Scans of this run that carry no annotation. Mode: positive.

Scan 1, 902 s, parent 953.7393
953.744(1.000)
297.298(0.032)
529.428(0.025)
311.311(0.020)
226.953(0.020)
200.954(0.017)
179.001(0.017)
697.615(0.014)
315.306(0.013)
381.394(0.013)

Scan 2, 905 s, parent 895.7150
895.719(1.000)
783.688(0.179)
784.691(0.163)
785.690(0.115)
786.691(0.080)
226.953(0.043)
200.954(0.039)
488.891(0.036)
352.914(0.035)

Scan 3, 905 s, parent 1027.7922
1027.800(1.000)
1025.799(0.523)
200.955(0.043)
298.302(0.040)
226.952(0.039)
772.673(0.038)
297.297(0.036)
1023.862(0.036)

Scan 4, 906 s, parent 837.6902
837.696(1.000)
784.691(0.256)
783.687(0.235)
785.689(0.111)
786.689(0.066)
158.964(0.061)
179.004(0.050)
226.952(0.038)

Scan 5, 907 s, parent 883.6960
883.702(1.000)
881.704(0.497)
783.691(0.037)
771.672(0.026)
200.952(0.023)
520.384(0.011)
772.674(0.011)

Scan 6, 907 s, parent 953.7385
953.744(1.000)
297.298(0.035)
530.432(0.025)
226.953(0.023)
311.314(0.021)
193.017(0.020)
200.954(0.019)
315.309(0.018)
949.823(0.015)
698.621(0.015)

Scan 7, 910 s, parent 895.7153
895.721(1.000)
783.688(0.170)
784.690(0.136)
785.694(0.118)
200.952(0.077)
786.690(0.064)
226.952(0.063)
352.918(0.032)

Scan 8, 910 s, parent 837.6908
837.697(1.000)
783.688(0.252)
784.691(0.247)
785.694(0.163)
786.688(0.063)
226.951(0.045)
174.953(0.044)

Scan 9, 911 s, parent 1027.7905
1027.799(1.000)
1025.800(0.362)
226.952(0.086)
297.298(0.065)
158.965(0.038)
298.298(0.035)

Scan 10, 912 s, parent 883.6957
883.701(1.000)
881.705(0.406)
783.688(0.030)
771.672(0.017)
237.078(0.016)
200.953(0.015)
226.952(0.015)
519.388(0.015)
436.299(0.014)
772.671(0.013)

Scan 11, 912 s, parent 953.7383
953.744(1.000)
297.296(0.021)
312.315(0.020)
298.299(0.020)
200.953(0.018)
179.001(0.018)
445.333(0.017)
530.431(0.015)
193.055(0.014)
315.307(0.014)

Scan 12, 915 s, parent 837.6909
837.697(1.000)
784.689(0.229)
783.689(0.185)
785.691(0.121)
786.690(0.081)
200.951(0.046)
226.953(0.036)

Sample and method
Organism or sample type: Streptomyces
Acquired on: Bruker maXis ESI Quadrupole TOF
Medium: YPM agar
Extract: methanol, solid phase extraction
Material: agar culture extract
Tags: Streptomyces, Insect-associated
Accession: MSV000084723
